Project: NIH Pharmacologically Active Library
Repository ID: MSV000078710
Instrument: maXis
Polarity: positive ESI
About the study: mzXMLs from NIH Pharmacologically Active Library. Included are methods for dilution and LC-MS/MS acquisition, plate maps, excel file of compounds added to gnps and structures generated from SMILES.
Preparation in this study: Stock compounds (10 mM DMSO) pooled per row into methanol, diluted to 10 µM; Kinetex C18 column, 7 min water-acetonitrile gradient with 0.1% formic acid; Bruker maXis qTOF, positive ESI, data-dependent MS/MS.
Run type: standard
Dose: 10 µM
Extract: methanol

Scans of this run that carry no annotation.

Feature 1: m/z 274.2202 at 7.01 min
(146.0979 6)
(167.8598 6)
(217.1438 6)
(229.1459 7)
(230.1532 8)
(232.1748 8)
(234.0291 5)
(242.1523 13)
(244.1700 25)
(245.1813 13)
(258.1851 100)
(259.1934 49)
(260.1911 12)
(274.2167 91)

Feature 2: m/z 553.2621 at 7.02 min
(115.9634 82)
(144.9413 100)
(176.0727 75)
(237.1633 84)
(247.9307 80)
(265.0871 72)
(292.9850 85)
(322.3071 77)
(345.1589 90)
(411.9456 72)
(419.1838 100)
(421.2398 74)
(487.2808 82)
(511.3748 100)

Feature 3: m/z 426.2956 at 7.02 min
(135.0847 21)
(149.1284 19)
(151.0228 17)
(151.0668 20)
(172.1101 23)
(178.1785 27)
(219.1651 19)
(292.8045 21)
(318.2573 22)
(320.2024 24)
(326.1560 20)
(348.1901 16)
(380.3447 27)
(426.2894 100)

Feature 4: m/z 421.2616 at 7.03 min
(107.0499 15)
(117.0699 8)
(125.0598 9)
(135.0466 22)
(147.1180 8)
(153.0560 100)
(153.0918 16)
(154.0617 19)
(171.0660 15)
(171.1402 8)
(185.9852 8)
(309.1294 19)
(310.1281 11)
(361.2298 11)

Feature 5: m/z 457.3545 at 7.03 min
(104.0351 6)
(178.1254 4)
(192.9267 4)
(194.9722 4)
(219.0768 4)
(249.2771 4)
(259.7610 4)
(295.0875 4)
(311.2451 5)
(345.1553 4)
(396.7267 4)
(420.2235 6)
(447.8475 4)
(457.3504 100)

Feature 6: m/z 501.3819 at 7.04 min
(93.0697 28)
(153.0696 26)
(164.0983 23)
(172.2224 26)
(179.0730 21)
(181.1264 34)
(182.1356 24)
(199.0142 19)
(236.1300 41)
(338.7149 19)
(392.2070 28)
(392.2677 21)
(467.3025 21)
(501.3778 100)

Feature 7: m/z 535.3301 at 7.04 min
(160.1200 38)
(165.0875 40)
(171.0309 39)
(238.1549 35)
(251.9931 34)
(292.0813 40)
(370.7567 48)
(387.1365 35)
(392.8947 35)
(423.1918 100)
(425.1990 34)
(448.2940 38)
(495.2300 38)
(533.3076 63)

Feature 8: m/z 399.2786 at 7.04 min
(65.9867 18)
(95.0870 13)
(97.1063 16)
(125.0612 34)
(135.0486 28)
(137.1001 13)
(153.0553 100)
(154.0576 30)
(156.0810 15)
(165.0916 19)
(171.0648 24)
(171.0986 15)
(185.1203 15)
(200.1389 14)

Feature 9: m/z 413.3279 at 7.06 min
(107.0556 4)
(109.1035 4)
(135.0444 4)
(144.9079 4)
(149.0677 4)
(153.0560 11)
(171.0658 3)
(200.1080 4)
(202.1289 4)
(298.0591 3)
(308.0057 4)
(354.1915 3)
(377.8726 3)
(413.3218 100)

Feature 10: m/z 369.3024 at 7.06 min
(105.0730 19)
(107.0489 17)
(212.1479 17)
(214.1121 21)
(229.0110 18)
(260.1237 18)
(268.9835 20)
(270.8047 16)
(288.0697 24)
(293.1284 17)
(331.1317 19)
(346.1322 23)
(367.1747 29)
(369.2985 100)

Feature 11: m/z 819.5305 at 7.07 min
(125.0562 8)
(153.0530 17)
(170.0822 5)
(171.0717 9)
(227.1265 5)
(280.8995 6)
(328.1794 6)
(361.2348 13)
(362.2398 6)
(421.2569 100)
(421.3142 9)
(422.2615 34)
(423.2654 9)
(424.2572 5)

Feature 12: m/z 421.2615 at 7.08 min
(97.0311 8)
(107.0519 24)
(125.0605 66)
(135.0448 35)
(153.0542 100)
(154.0586 13)
(171.0334 9)
(171.0662 32)
(181.1235 11)
(227.1343 12)
(249.1106 11)
(309.1326 18)
(310.1327 10)
(361.2363 21)

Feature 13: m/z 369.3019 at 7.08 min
(114.9593 9)
(117.9575 8)
(135.1172 10)
(159.0464 10)
(164.9229 10)
(175.1496 12)
(240.1335 8)
(243.9637 9)
(254.0350 10)
(294.1206 10)
(325.7393 8)
(354.1801 9)
(357.1980 9)
(369.2971 100)

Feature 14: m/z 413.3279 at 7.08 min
(52.9180 100)
(125.0703 98)
(131.0032 82)
(135.0473 86)
(171.0569 96)
(184.8956 98)
(193.0980 92)
(203.1459 90)
(215.0917 80)
(226.7819 80)
(254.0540 88)
(338.2095 80)
(342.2293 80)
(386.2245 86)

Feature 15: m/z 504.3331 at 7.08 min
(162.1245 34)
(179.0733 31)
(197.0802 50)
(254.1388 39)
(330.1637 36)
(390.1953 36)
(392.1960 34)
(393.2085 41)
(444.3121 76)
(445.3112 32)
(501.3447 50)
(501.3768 32)
(502.3176 43)
(504.3291 100)

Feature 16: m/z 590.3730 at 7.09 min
(96.8985 41)
(155.0731 37)
(177.0847 54)
(223.0942 41)
(234.1466 49)
(236.1597 37)
(287.1617 41)
(316.3607 37)
(335.2202 72)
(418.2094 54)
(421.6689 43)
(478.2403 59)
(588.3468 79)
(590.3713 100)

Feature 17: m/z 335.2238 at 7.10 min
(100.1262 14)
(122.0257 13)
(124.0378 14)
(140.0339 21)
(166.0161 14)
(168.0301 100)
(169.0344 19)
(173.1300 14)
(174.1213 14)
(216.8554 14)
(218.0734 14)
(223.0836 13)
(224.0862 15)
(335.2192 14)

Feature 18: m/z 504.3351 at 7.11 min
(162.1275 41)
(163.1101 50)
(190.1215 40)
(206.1125 46)
(236.1278 70)
(254.1332 66)
(276.1150 38)
(392.1994 57)
(444.3089 100)
(445.3062 39)
(447.2676 52)
(502.3148 56)
(502.3696 39)
(504.3294 62)

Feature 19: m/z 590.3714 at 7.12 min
(216.1438 79)
(222.1453 59)
(234.1468 88)
(260.1204 91)
(262.1475 100)
(280.1559 66)
(284.2384 58)
(335.2231 80)
(346.0285 58)
(402.2401 60)
(473.2797 82)
(476.2221 75)
(530.3448 66)
(577.1095 60)

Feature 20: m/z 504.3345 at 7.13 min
(162.1281 33)
(190.1261 24)
(191.1227 19)
(208.1381 21)
(216.1081 15)
(236.1295 85)
(249.1200 19)
(254.1394 31)
(305.1748 18)
(332.1847 52)
(388.2447 21)
(444.3064 29)
(445.3190 30)
(504.3269 100)

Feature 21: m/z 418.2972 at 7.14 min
(97.0297 35)
(136.0070 39)
(143.0880 39)
(153.0565 55)
(171.0639 71)
(174.0898 30)
(181.9898 35)
(215.0771 42)
(221.1556 41)
(306.1635 53)
(321.1471 35)
(383.1486 29)
(400.3861 35)
(418.2965 100)

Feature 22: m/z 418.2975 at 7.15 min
(117.0751 98)
(125.0606 94)
(149.0287 91)
(153.0601 75)
(159.9890 77)
(185.1176 74)
(187.0860 80)
(237.8903 82)
(274.0468 83)
(294.0080 74)
(304.1611 78)
(306.1684 94)
(361.2492 100)
(389.2774 75)

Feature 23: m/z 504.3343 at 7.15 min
(162.1296 18)
(181.1167 12)
(190.1194 23)
(191.1273 14)
(208.1329 17)
(236.1277 28)
(237.1288 13)
(305.1666 18)
(332.1789 17)
(388.2468 13)
(392.1981 33)
(444.3058 47)
(445.3121 21)
(504.3286 100)

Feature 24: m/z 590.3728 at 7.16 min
(207.1366 28)
(216.1371 28)
(226.1199 30)
(234.1550 27)
(262.1493 23)
(280.1558 27)
(346.7750 24)
(354.2271 26)
(362.1638 24)
(418.2304 22)
(530.3459 41)
(531.3459 37)
(588.3439 27)
(590.3655 100)

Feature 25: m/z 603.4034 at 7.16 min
(130.9850 21)
(211.0621 22)
(277.0731 24)
(301.1923 33)
(313.2179 24)
(325.2190 39)
(333.1337 24)
(361.1985 21)
(409.2726 39)
(466.7346 21)
(521.3932 27)
(543.3683 70)
(544.3984 35)
(603.4016 100)

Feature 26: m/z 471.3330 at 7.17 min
(120.1115 18)
(159.0087 21)
(192.9349 17)
(275.8685 16)
(282.8240 18)
(303.1522 15)
(368.3593 19)
(388.4532 14)
(413.2756 17)
(442.1668 17)
(452.3738 17)
(455.6944 19)
(469.3266 15)
(471.3290 100)

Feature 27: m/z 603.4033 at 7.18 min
(135.0778 19)
(223.1460 74)
(233.1044 19)
(258.1915 19)
(280.2093 18)
(325.2095 26)
(326.2100 22)
(338.8390 19)
(353.2108 21)
(384.1659 18)
(418.0800 19)
(463.3225 19)
(543.3734 28)
(603.3995 100)

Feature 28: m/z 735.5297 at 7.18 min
(101.0764 7)
(122.0959 9)
(149.1308 8)
(185.0742 7)
(193.1229 7)
(226.9647 9)
(425.3140 7)
(479.2436 7)
(523.3940 7)
(598.3967 7)
(649.4518 11)
(725.3034 8)
(733.5169 11)
(735.5266 100)

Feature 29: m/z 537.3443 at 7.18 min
(138.0689 42)
(175.1206 38)
(193.0925 39)
(197.9794 35)
(220.1680 34)
(250.1104 33)
(309.2083 40)
(365.1896 100)
(370.2318 44)
(423.1963 60)
(426.3079 37)
(498.4373 33)
(535.3281 48)
(537.3373 50)

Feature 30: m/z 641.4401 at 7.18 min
(184.8916 62)
(200.8744 45)
(234.0808 44)
(262.9656 47)
(264.9413 56)
(305.1758 48)
(318.1970 64)
(328.1432 45)
(329.1570 51)
(329.2040 52)
(371.2473 48)
(399.7848 57)
(471.4201 55)
(618.5491 100)

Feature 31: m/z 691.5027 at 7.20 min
(136.1254 9)
(165.1376 19)
(175.1338 8)
(215.1296 8)
(310.1329 8)
(412.2365 8)
(436.2731 16)
(602.3908 11)
(603.8816 10)
(623.3848 9)
(629.4191 9)
(641.4326 9)
(689.5274 8)
(691.4952 100)

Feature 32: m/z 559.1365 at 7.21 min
(147.1059 22)
(149.1722 22)
(179.1415 23)
(208.1232 30)
(233.1804 24)
(261.2611 26)
(271.1814 27)
(279.2340 38)
(357.1528 27)
(370.2318 25)
(379.9800 31)
(403.2385 26)
(555.3394 23)
(559.1355 100)

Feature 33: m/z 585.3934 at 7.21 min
(108.0520 32)
(126.0932 32)
(133.0913 46)
(182.0891 37)
(186.1236 37)
(199.1124 36)
(205.1108 32)
(227.1417 34)
(237.1088 33)
(246.0947 32)
(260.1315 40)
(317.1845 37)
(421.2573 100)
(583.3801 37)

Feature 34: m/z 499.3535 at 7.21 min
(123.0699 20)
(205.1735 21)
(223.0942 37)
(232.1786 22)
(234.1174 30)
(255.2196 24)
(260.7852 21)
(292.1068 21)
(299.0425 23)
(314.2791 23)
(335.2211 100)
(336.2173 63)
(349.2085 23)
(401.7731 21)

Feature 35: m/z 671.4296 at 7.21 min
(112.9600 50)
(121.1039 53)
(155.0904 48)
(174.1317 49)
(259.1358 51)
(279.1675 47)
(283.2661 48)
(316.2069 55)
(332.1777 68)
(361.2163 100)
(379.2161 58)
(389.2657 69)
(447.2642 52)
(499.2873 50)

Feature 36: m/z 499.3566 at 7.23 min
(49.9676 41)
(136.0742 37)
(163.1141 36)
(174.0240 33)
(178.0971 38)
(225.1333 38)
(226.1259 31)
(255.2290 31)
(335.2235 100)
(336.2239 33)
(375.1728 37)
(375.4581 31)
(387.2286 56)
(388.2342 43)

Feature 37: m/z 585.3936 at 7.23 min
(107.9651 39)
(124.8670 42)
(129.0582 37)
(216.1885 49)
(232.1437 38)
(237.1057 100)
(249.1167 53)
(260.1165 39)
(278.1401 37)
(356.1866 38)
(387.7591 46)
(421.2510 49)
(422.2536 59)
(528.3275 76)

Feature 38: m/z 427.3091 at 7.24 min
(96.1027 42)
(108.0499 44)
(131.0897 50)
(148.0826 39)
(148.1139 80)
(161.1263 40)
(163.0826 38)
(181.0431 38)
(222.1162 76)
(230.8732 41)
(285.2491 39)
(318.1643 100)
(324.3290 53)
(363.3668 40)

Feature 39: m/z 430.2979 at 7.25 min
(124.1208 41)
(134.8790 35)
(142.9998 44)
(200.1501 42)
(240.0717 39)
(240.1180 45)
(254.1619 35)
(318.1658 99)
(319.1801 36)
(324.7593 47)
(377.2304 35)
(410.3838 39)
(427.3276 100)
(428.3553 64)

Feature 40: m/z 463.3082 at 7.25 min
(155.0062 26)
(155.0656 36)
(174.1291 28)
(177.8200 30)
(197.0927 28)
(204.0660 27)
(239.0555 28)
(351.1810 45)
(352.1774 88)
(378.2091 32)
(387.2930 25)
(446.9801 30)
(461.3270 48)
(463.3070 100)

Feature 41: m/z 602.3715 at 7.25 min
(145.0635 13)
(173.1321 11)
(201.1293 16)
(219.1384 17)
(228.1380 33)
(246.1479 36)
(247.1542 12)
(256.1341 33)
(274.1446 45)
(292.1553 36)
(293.1617 12)
(430.2197 14)
(542.3464 22)
(602.3660 100)

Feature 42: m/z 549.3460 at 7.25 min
(161.0675 17)
(161.0986 22)
(189.1221 23)
(190.1273 35)
(197.0863 18)
(217.1202 40)
(225.0761 24)
(322.1628 20)
(377.1899 50)
(378.1926 38)
(437.2178 75)
(438.2039 18)
(489.3148 66)
(549.3415 100)

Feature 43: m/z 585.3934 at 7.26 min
(71.8948 33)
(136.0047 32)
(153.0526 58)
(171.0725 57)
(189.1360 41)
(204.1058 32)
(248.1247 46)
(296.1413 33)
(335.1995 52)
(421.2563 53)
(503.0021 38)
(516.3265 100)
(517.2425 32)
(517.3292 36)

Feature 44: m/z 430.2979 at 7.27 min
(81.1135 12)
(121.0667 12)
(135.1149 15)
(137.1328 13)
(146.0577 13)
(148.0973 16)
(167.0846 13)
(171.1012 15)
(213.0533 12)
(278.1543 13)
(318.1671 93)
(319.1710 27)
(427.3464 26)
(430.2949 100)

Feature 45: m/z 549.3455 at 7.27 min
(133.0671 26)
(161.0587 27)
(225.0791 38)
(230.9278 17)
(235.1325 21)
(325.0866 18)
(377.1907 43)
(378.1942 28)
(437.2178 65)
(489.3221 44)
(490.3228 45)
(546.3624 23)
(546.3969 28)
(549.3380 100)

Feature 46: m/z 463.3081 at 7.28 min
(94.9240 23)
(107.0921 24)
(134.1012 26)
(161.0506 26)
(186.9092 38)
(255.2165 28)
(277.1229 27)
(288.2657 24)
(335.3133 24)
(351.1778 99)
(353.1883 29)
(399.3871 25)
(439.2881 27)
(463.3044 100)

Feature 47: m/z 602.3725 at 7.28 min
(200.1452 32)
(201.1278 64)
(219.1404 37)
(228.1390 29)
(246.1489 64)
(247.1452 60)
(256.1356 79)
(274.1413 100)
(275.1407 40)
(292.1542 91)
(430.2238 60)
(482.3154 31)
(542.3472 70)
(543.3529 37)

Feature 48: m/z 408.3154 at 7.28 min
(91.0589 21)
(93.0601 21)
(106.0628 21)
(121.1022 36)
(122.0937 35)
(148.1133 100)
(149.0979 25)
(154.1451 21)
(167.1022 35)
(176.1055 70)
(177.1492 23)
(194.1161 64)
(222.1143 35)
(250.1778 37)

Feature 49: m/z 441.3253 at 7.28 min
(104.9364 34)
(109.0639 90)
(110.0681 26)
(138.0806 27)
(139.0670 25)
(149.1309 25)
(153.0536 44)
(181.0488 100)
(182.0502 34)
(187.1596 26)
(230.1528 33)
(245.1759 70)
(373.1980 26)
(441.3312 35)

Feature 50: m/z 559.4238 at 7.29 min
(121.0295 6)
(131.0921 7)
(135.9769 6)
(163.1081 6)
(228.0996 8)
(259.2577 7)
(301.2157 9)
(329.0705 6)
(329.1463 7)
(401.0674 6)
(430.1879 6)
(499.3069 6)
(519.3270 6)
(559.4164 100)

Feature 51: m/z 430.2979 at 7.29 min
(135.0431 28)
(150.0716 28)
(158.0990 27)
(191.0953 27)
(203.1486 30)
(284.0201 24)
(312.2991 27)
(313.2097 24)
(318.1687 100)
(319.1702 35)
(405.7521 32)
(427.2617 25)
(427.3454 29)
(427.9490 30)

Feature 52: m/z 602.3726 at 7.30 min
(145.0649 17)
(201.1259 18)
(223.1438 20)
(228.1419 41)
(244.1160 18)
(246.1494 29)
(274.1446 30)
(292.1534 51)
(325.2110 21)
(430.2202 16)
(487.2859 16)
(542.3428 51)
(543.3498 24)
(602.3691 100)

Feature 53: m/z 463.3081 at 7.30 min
(117.0643 63)
(118.0331 78)
(132.0783 77)
(139.9508 63)
(149.1429 69)
(167.1334 68)
(183.1164 65)
(190.1089 63)
(218.0997 69)
(281.1829 65)
(333.1627 69)
(351.1775 100)
(412.1394 74)
(460.3669 89)

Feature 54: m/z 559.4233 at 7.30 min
(61.0529 19)
(179.0802 21)
(193.1975 22)
(211.1055 23)
(214.7910 19)
(233.2016 19)
(300.0862 19)
(300.9556 19)
(301.2099 80)
(302.2265 20)
(420.1906 22)
(449.2071 19)
(474.3371 20)
(559.4161 100)

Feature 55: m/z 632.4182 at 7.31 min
(205.0881 29)
(251.0864 68)
(365.1964 24)
(387.1578 23)
(463.2302 85)
(499.2773 35)
(516.3341 24)
(520.2847 40)
(522.2898 24)
(572.3920 36)
(575.3575 86)
(576.3597 27)
(630.3986 31)
(632.4166 100)

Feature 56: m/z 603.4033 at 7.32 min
(223.1428 34)
(223.1876 18)
(224.1486 19)
(228.1375 24)
(236.1683 20)
(251.1447 20)
(301.1817 21)
(325.2093 19)
(362.1917 18)
(387.2455 24)
(409.2620 32)
(491.2792 19)
(543.3647 46)
(603.3947 100)

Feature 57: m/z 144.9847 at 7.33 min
(104.0534 57)
(104.9690 33)
(105.9521 52)
(106.8677 65)
(121.9717 100)
(123.9701 58)

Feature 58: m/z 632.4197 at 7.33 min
(187.0806 27)
(205.0862 35)
(251.0938 36)
(271.0994 29)
(298.2411 26)
(346.1432 29)
(359.2207 26)
(403.2091 34)
(405.1631 31)
(431.1170 27)
(463.2347 100)
(572.3934 35)
(630.3875 54)
(632.4148 70)

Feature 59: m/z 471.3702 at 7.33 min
(133.0981 5)
(184.9632 4)
(186.8520 4)
(210.0831 5)
(210.1292 4)
(250.0670 11)
(294.0660 4)
(306.1173 7)
(362.1884 14)
(422.2821 4)
(433.0573 4)
(457.9702 4)
(460.5293 5)
(471.3645 100)

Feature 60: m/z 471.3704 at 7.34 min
(122.0870 6)
(147.1088 11)
(157.0371 6)
(174.0371 7)
(225.1542 8)
(250.0637 30)
(251.0634 9)
(278.2105 6)
(306.1215 20)
(362.1843 39)
(363.1965 18)
(379.2004 7)
(417.3802 7)
(471.3644 100)

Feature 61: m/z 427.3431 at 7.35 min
(95.0753 13)
(120.0875 12)
(126.9976 12)
(172.1126 13)
(190.0567 10)
(191.1365 10)
(232.0298 11)
(266.0827 13)
(289.2902 11)
(297.2382 11)
(336.1153 12)
(390.2045 10)
(425.8394 11)
(427.3378 100)

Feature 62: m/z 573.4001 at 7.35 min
(117.0966 17)
(168.0609 14)
(184.0575 14)
(206.1380 14)
(210.0743 14)
(216.7966 16)
(263.9864 16)
(349.2678 16)
(378.2238 14)
(489.3174 16)
(526.3164 14)
(542.6550 14)
(571.3144 15)
(573.3967 100)

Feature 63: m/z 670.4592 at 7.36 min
(134.0642 14)
(157.1045 13)
(161.0581 16)
(227.9551 15)
(284.1643 15)
(284.8122 13)
(298.2081 13)
(306.2300 13)
(329.8072 15)
(356.8329 16)
(383.3119 15)
(462.3247 14)
(641.1953 15)
(670.4556 100)

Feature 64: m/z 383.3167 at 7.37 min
(73.9221 12)
(95.0152 14)
(95.0850 16)
(158.0715 12)
(182.1858 13)
(183.0087 14)
(185.0607 14)
(210.8887 12)
(220.8212 13)
(264.1838 13)
(284.2450 13)
(300.1931 13)
(328.9152 16)
(383.3160 100)

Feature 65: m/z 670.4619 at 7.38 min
(101.0824 11)
(107.0509 11)
(163.1411 12)
(197.0843 12)
(247.9746 13)
(329.2040 12)
(332.1826 11)
(375.0958 11)
(463.4725 13)
(467.3377 11)
(493.2255 11)
(516.3376 13)
(651.3907 14)
(670.4523 100)

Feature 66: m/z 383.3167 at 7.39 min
(157.9991 48)
(164.0704 49)
(172.9991 42)
(176.9878 52)
(184.1064 54)
(185.8930 58)
(224.1135 50)
(233.1928 43)
(237.1115 54)
(256.1332 51)
(256.2701 48)
(294.3223 51)
(366.3249 43)
(383.3114 100)

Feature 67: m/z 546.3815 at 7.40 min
(149.1504 31)
(162.9100 40)
(185.0636 30)
(242.8523 30)
(245.8514 34)
(254.2192 30)
(304.1756 42)
(434.2543 32)
(489.3132 30)
(490.3532 32)
(492.3865 29)
(503.3375 33)
(516.9714 34)
(546.3733 100)

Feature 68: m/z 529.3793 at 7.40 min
(164.0780 13)
(195.1057 12)
(234.1328 11)
(266.1253 12)
(267.1295 12)
(316.1839 14)
(358.2047 12)
(366.9765 12)
(377.0337 12)
(429.2928 13)
(449.6649 15)
(486.3977 13)
(526.3782 12)
(529.3743 100)

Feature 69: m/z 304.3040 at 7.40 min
(91.0513 67)
(105.0731 41)
(159.1093 53)
(172.1050 50)
(212.2408 100)
(246.1805 56)
(247.1169 41)
(247.1982 55)
(256.1140 43)
(258.2206 48)
(276.1102 43)
(278.2009 49)
(286.2116 45)
(302.2491 81)

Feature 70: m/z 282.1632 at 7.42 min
(103.0570 37)
(105.0719 31)
(106.0525 34)
(107.0508 42)
(119.0821 37)
(120.0576 98)
(133.0730 37)
(160.0772 29)
(183.0700 52)
(184.1133 29)
(225.1186 31)
(226.1010 100)
(266.1365 33)
(282.1620 36)

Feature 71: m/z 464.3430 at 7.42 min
(93.0755 33)
(112.0860 32)
(135.0882 32)
(149.1002 40)
(163.1133 44)
(166.0520 38)
(190.1218 66)
(191.1085 61)
(193.1341 41)
(209.1122 38)
(250.1391 39)
(278.1466 41)
(306.2014 100)
(464.3387 42)

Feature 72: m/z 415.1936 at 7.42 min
(116.0545 41)
(117.0515 45)
(134.8213 54)
(137.0582 47)
(147.0890 53)
(150.1047 43)
(171.9823 61)
(291.2266 41)
(301.1458 50)
(302.1759 40)
(329.8942 42)
(354.2027 42)
(412.3094 42)
(413.3183 100)

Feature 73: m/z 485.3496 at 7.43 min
(135.0478 14)
(243.8985 11)
(265.0678 12)
(287.9279 14)
(300.6935 12)
(384.1856 13)
(393.9725 13)
(439.3758 12)
(455.7584 13)
(472.0169 12)
(482.8451 19)
(483.2583 12)
(483.4839 17)
(485.3458 100)

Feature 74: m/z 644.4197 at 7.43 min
(127.9010 24)
(170.7993 26)
(219.1829 24)
(261.1551 29)
(324.2074 24)
(473.2631 36)
(474.2872 37)
(584.3955 34)
(585.3898 47)
(585.4781 26)
(586.4004 32)
(641.4630 26)
(642.6683 28)
(644.4171 100)

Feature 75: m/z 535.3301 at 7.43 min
(161.8650 31)
(167.0752 28)
(193.0532 43)
(211.0598 25)
(213.0803 46)
(213.1057 24)
(254.1430 25)
(282.2834 36)
(363.1736 32)
(425.2161 33)
(475.3195 30)
(481.3157 29)
(532.4853 53)
(535.3244 100)

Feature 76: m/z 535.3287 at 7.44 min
(54.9643 57)
(123.0769 97)
(149.0598 73)
(165.0573 83)
(167.0717 62)
(175.0409 59)
(177.1307 57)
(211.0609 100)
(213.0780 81)
(276.1200 83)
(425.2118 82)
(471.0488 63)
(477.3297 68)
(479.2658 65)

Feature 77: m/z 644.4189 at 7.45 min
(109.1035 23)
(171.8883 22)
(201.1369 24)
(228.1477 23)
(286.8347 22)
(333.1266 24)
(360.1325 40)
(407.2853 22)
(472.2708 31)
(473.2690 26)
(532.2904 26)
(584.3976 27)
(585.3953 32)
(644.4139 100)

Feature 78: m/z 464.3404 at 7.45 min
(96.0306 33)
(149.1600 35)
(182.1241 29)
(186.1291 34)
(191.1155 31)
(198.2373 32)
(208.1290 31)
(210.1236 30)
(227.0728 31)
(250.1423 100)
(314.1077 29)
(332.9704 35)
(403.3306 30)
(427.2990 30)

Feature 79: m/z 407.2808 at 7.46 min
(126.0978 21)
(136.9348 22)
(151.9686 21)
(175.1550 23)
(183.0252 100)
(208.1291 24)
(225.8988 22)
(233.9867 23)
(295.0330 21)
(295.1495 87)
(296.1515 27)
(388.9202 24)
(405.2451 24)
(407.2747 27)

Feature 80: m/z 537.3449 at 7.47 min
(121.0700 34)
(135.0803 20)
(137.0593 25)
(139.0740 21)
(184.8904 31)
(211.0585 34)
(213.0816 20)
(236.1293 38)
(318.1476 20)
(363.1738 20)
(365.1906 23)
(425.2146 31)
(475.2961 19)
(537.3416 100)

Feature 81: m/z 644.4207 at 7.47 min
(180.0966 31)
(197.0622 29)
(219.1300 29)
(219.1683 30)
(292.1563 29)
(360.1410 39)
(361.1475 52)
(446.2445 33)
(472.2562 42)
(519.2910 32)
(584.3915 89)
(585.3894 35)
(640.4103 33)
(644.4134 100)

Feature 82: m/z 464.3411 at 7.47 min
(113.1357 42)
(136.0907 31)
(148.1129 34)
(149.1001 42)
(161.0886 35)
(173.0919 36)
(184.8931 62)
(190.1258 100)
(191.1070 60)
(232.1242 42)
(250.1506 77)
(251.1365 56)
(422.2539 34)
(462.2570 36)

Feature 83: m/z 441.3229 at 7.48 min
(99.9312 73)
(102.9580 73)
(137.1398 100)
(160.0773 74)
(165.0789 90)
(182.8340 73)
(194.9668 79)
(213.1087 65)
(253.1573 66)
(301.1632 76)
(333.1740 69)
(343.2539 89)
(353.6824 66)
(374.2487 69)

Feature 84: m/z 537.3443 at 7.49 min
(149.0599 29)
(193.0528 25)
(195.0633 46)
(204.1421 29)
(208.1331 30)
(213.0750 66)
(236.1250 47)
(363.1570 25)
(475.3018 28)
(477.3194 71)
(478.3290 33)
(497.2727 39)
(535.3342 39)
(537.3425 100)

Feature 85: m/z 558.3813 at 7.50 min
(110.1037 25)
(185.0203 22)
(200.0152 23)
(224.0033 27)
(237.0901 24)
(320.1993 23)
(334.1177 40)
(379.0034 22)
(428.2544 25)
(446.2434 70)
(448.2477 23)
(519.2684 26)
(526.0983 23)
(558.3783 100)

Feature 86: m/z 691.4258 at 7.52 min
(98.0598 5)
(117.1053 6)
(203.1431 6)
(234.1479 6)
(248.9158 6)
(403.9463 7)
(447.2915 7)
(466.2404 5)
(481.1104 5)
(564.3820 9)
(605.4184 5)
(687.4490 6)
(689.5083 6)
(691.4171 100)

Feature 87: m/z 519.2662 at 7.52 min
(93.0697 5)
(143.1189 5)
(165.0891 5)
(170.9996 5)
(184.8956 5)
(267.1456 6)
(463.3827 5)
(477.2808 5)
(479.2668 17)
(480.2787 7)
(498.7840 6)
(503.2351 7)
(517.3588 6)
(519.2606 100)

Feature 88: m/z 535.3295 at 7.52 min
(121.0648 52)
(165.0566 50)
(206.1154 38)
(211.0618 76)
(213.0724 40)
(251.0485 48)
(363.1722 83)
(441.2199 55)
(475.2997 36)
(496.2625 41)
(497.2722 100)
(498.2793 53)
(533.4041 45)
(535.3265 89)

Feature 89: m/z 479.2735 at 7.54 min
(214.8378 4)
(228.1687 5)
(250.9800 4)
(251.0464 21)
(252.0466 12)
(307.1068 7)
(308.1082 14)
(309.1148 6)
(324.6985 4)
(341.9532 4)
(347.1586 4)
(353.2107 5)
(407.1688 4)
(479.2683 100)

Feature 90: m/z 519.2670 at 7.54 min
(85.0480 10)
(108.9372 9)
(307.1016 10)
(345.1606 9)
(354.1577 9)
(363.1773 12)
(364.1770 9)
(479.2672 100)
(480.2661 30)
(481.2790 20)
(481.3374 9)
(502.8862 12)
(516.2789 10)
(517.3690 25)

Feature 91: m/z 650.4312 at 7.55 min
(154.0872 44)
(226.9515 44)
(280.1494 50)
(284.1504 85)
(326.1585 100)
(326.2270 43)
(344.1712 99)
(456.2922 64)
(479.2655 44)
(568.4310 52)
(569.4706 57)
(590.4076 98)
(591.4055 56)
(650.4227 89)
